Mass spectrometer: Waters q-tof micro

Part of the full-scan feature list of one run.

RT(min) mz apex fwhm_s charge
2.68 376.297 1.5e3 2 -
2.69 634.481 1.7e3 2 1
2.69 772.547 1.5e3 7 1
2.69 736.544 3.2e3 3 1
2.70 226.217 2.2e3 3 -
2.70 198.185 1.8e3 3 -
2.70 734.542 1.6e3 1 -
2.70 240.232 2.3e3 4 -
2.70 383.398 1.7e3 4 1
2.70 312.325 1.4e3 4 -
2.71 254.247 2.3e3 3 1
2.71 697.657 2.1e3 3 1
2.71 212.201 1.8e3 3 -
2.71 775.568 1.5e3 4 -
2.71 170.154 1.4e3 2 -
2.71 303.304 9.4e3 3 1
2.72 282.279 2.1e3 2 -
2.72 268.263 2.2e3 3 -
2.72 734.533 2.1e3 2 1
2.72 184.169 1.6e3 3 -
2.72 149.133 1.6e3 3 1
2.73 734.541 1.9e3 2 -
2.75 762.565 4.1e3 4 -
2.76 763.567 1.9e3 3 1
2.77 723.521 1.4e3 2 1
2.79 776.576 2.9e3 10 -
2.79 339.361 1.5e3 2 -
2.80 438.506 2.0e3 3 1
2.80 438.500 2.1e3 2 1
2.82 748.550 8.5e3 10 1
2.82 321.314 1.7e3 3 -
2.84 750.564 5.2e3 3 -
2.85 751.569 1.6e3 4 -
2.85 802.595 1.6e3 4 1
2.89 722.534 2.7e3 3 -
2.89 798.564 1.4e3 6 1
2.91 650.477 1.1e4 3 -
2.91 509.325 2.2e3 3 1
2.92 826.600 1.6e3 3 1
2.92 651.479 4.2e3 3 1
2.92 800.580 1.5e3 4 -
2.93 673.528 1.5e3 2 1
2.93 774.566 5.2e3 12 -
2.94 684.496 1.6e3 2 -
2.94 775.568 2.4e3 8 -
2.94 746.537 2.2e3 5 -
2.94 736.588 1.7e3 2 1
2.96 622.483 1.6e3 3 -
2.97 676.493 9.7e3 4 1
2.98 852.550 2.6e3 3 1
2.99 772.550 4.5e3 3 1
3.00 566.457 2.9e3 2 -
3.01 770.534 1.7e3 3 -
3.03 703.512 4.7e3 8 -
3.04 724.486 1.4e3 1 -
3.04 775.572 2.5e3 2 -
3.05 726.508 4.2e3 4 -
3.05 798.564 6.3e3 3 1
3.05 752.531 2.5e3 2 -
3.05 814.536 2.7e3 3 1
3.05 866.559 1.5e3 2 1
3.06 727.510 1.8e3 5 -
3.06 736.550 1.8e3 2 -
3.08 774.566 8.9e3 3 1
3.08 768.571 1.6e3 2 1
3.10 751.568 3.1e3 3 -
3.10 772.540 1.5e3 4 -
3.11 736.529 3.0e3 3 1
3.11 772.552 2.0e3 3 1
3.12 722.529 2.0e3 4 -
3.12 736.585 2.0e3 2 -
3.12 800.591 1.5e3 3 1
3.14 339.289 1.4e3 4 -
3.15 734.542 1.5e3 1 -
3.15 746.537 1.5e3 2 1
3.15 708.555 1.4e3 2 -
3.16 752.525 7.7e3 4 1
3.17 750.564 2.7e3 2 -
3.17 734.554 1.7e3 3 1
3.18 828.557 6.5e3 4 1
3.18 748.547 2.6e3 6 -
3.19 883.532 1.4e3 4 -
3.19 102.128 2.5e3 40 -
3.19 854.570 2.3e3 8 1
3.20 780.545 3.6e3 5 -
3.21 748.549 2.0e3 2 -
3.21 724.551 7.2e3 3 1
3.21 623.505 3.0e3 6 1
3.21 800.526 2.1e3 2 -
3.21 746.535 2.7e3 3 1
3.21 730.538 1.6e3 2 -
3.22 802.540 3.0e3 3 1
3.22 900.557 1.8e3 3 1
3.23 664.495 2.9e3 3 -
3.23 708.554 1.5e3 3 1
3.24 792.576 1.0e4 2 1
3.24 485.343 1.6e3 2 -
3.24 469.366 4.3e3 3 1
3.25 429.374 9.5e3 3 -
3.25 430.379 4.9e3 3 -
3.25 802.586 1.4e3 6 -
3.25 828.559 2.5e3 3 -
3.26 774.564 1.6e3 3 -
3.27 658.481 3.6e3 3 -
3.27 746.534 2.8e3 3 1
3.27 690.509 3.6e3 5 -
3.28 750.508 1.6e3 3 -
3.28 674.453 1.4e3 2 1
3.29 732.559 1.9e3 2 1
3.29 818.594 3.6e3 2 1
3.30 279.105 1.4e3 2 -
3.30 700.492 6.6e3 5 1
3.31 800.582 2.2e3 3 -
3.31 792.564 1.4e3 1 -
3.31 712.529 6.5e3 3 1
3.31 750.506 1.5e3 2 -
3.32 662.514 1.0e4 3 1
3.32 608.465 1.5e3 3 1
3.33 738.546 2.2e3 2 -
3.33 826.534 1.9e3 2 -
3.33 717.538 1.5e3 3 -
3.33 611.507 1.4e3 2 -
3.34 706.550 1.6e3 3 -
3.34 706.538 1.4e3 3 -
3.36 726.508 2.4e3 4 1
3.36 836.525 1.5e3 2 -
3.36 366.374 8.2e3 3 1
3.36 748.550 3.0e3 3 -
3.36 496.337 2.2e3 2 -
3.36 104.108 1.8e3 2 -
3.36 774.555 1.7e3 2 -
3.36 804.631 1.5e3 1 -
3.37 496.344 2.0e3 3 -
3.38 788.523 2.5e3 3 1
3.38 772.548 6.6e3 4 1
3.38 340.359 4.6e3 3 1
3.39 777.522 1.6e3 1 -
3.39 792.555 1.6e3 3 -
3.39 774.562 1.8e3 4 -
3.40 800.522 5.1e3 3 1
3.40 816.496 2.7e3 2 1
3.40 724.488 1.8e3 4 1
3.40 757.545 1.5e3 1 -
3.40 824.577 1.4e3 2 -
3.40 204.087 1.4e3 2 -
3.40 876.554 9.1e3 3 1
3.40 892.527 5.6e3 2 1
3.41 792.496 3.1e3 3 1
3.41 831.569 2.1e3 3 -
3.41 802.597 4.3e3 3 1
3.41 623.505 2.7e3 3 1
3.41 466.540 2.0e3 2 1
3.41 479.372 1.5e3 2 1
3.41 814.548 1.4e3 2 -
3.41 918.545 2.1e3 3 -
3.42 339.292 2.3e3 2 -
3.42 766.544 1.7e3 3 1
3.42 466.532 1.6e3 3 -
3.42 777.580 6.3e3 2 -
3.43 662.513 4.2e3 3 1
3.43 818.500 2.0e3 4 -
3.43 902.567 4.0e3 3 1
3.43 717.530 3.3e3 6 1
3.43 802.537 2.8e3 3 1
3.43 736.569 1.6e3 3 1
3.43 799.566 1.6e3 3 -
3.44 766.479 3.4e3 3 1
3.44 824.575 1.7e3 3 -
3.44 750.506 9.1e3 3 1
3.44 688.530 2.4e3 3 1
3.44 926.583 1.8e3 4 1
3.44 819.510 1.4e3 3 -
3.44 184.074 1.4e3 5 -
3.44 842.510 1.1e4 4 1
3.44 649.520 5.1e3 3 1
3.44 798.563 3.6e3 4 -
3.44 894.526 3.5e3 2 1
3.44 700.531 2.8e3 2 1
3.45 862.612 3.2e3 3 1
3.45 274.093 1.7e3 5 -
3.45 1153.721 8.5e3 3 1
3.45 730.531 7.9e3 4 -
3.45 1175.705 1.9e3 3 1
3.45 521.361 1.5e3 4 -
3.45 852.544 1.5e3 2 1
3.45 505.384 1.4e3 4 -
3.46 722.567 4.0e3 2 1
3.46 708.552 3.4e3 3 -
3.46 909.550 2.4e3 4 1
3.46 743.541 2.0e3 1 1
3.46 808.574 1.8e3 4 -
3.48 766.533 3.8e3 3 1
3.48 704.535 2.0e3 1 -
3.48 599.507 1.7e3 8 -
3.49 807.558 2.1e3 3 -
3.49 762.557 2.9e3 5 1
3.50 734.563 1.4e3 2 -
3.50 516.424 1.4e3 1 -
3.51 792.554 5.5e3 6 1
3.52 537.357 4.3e3 2 1
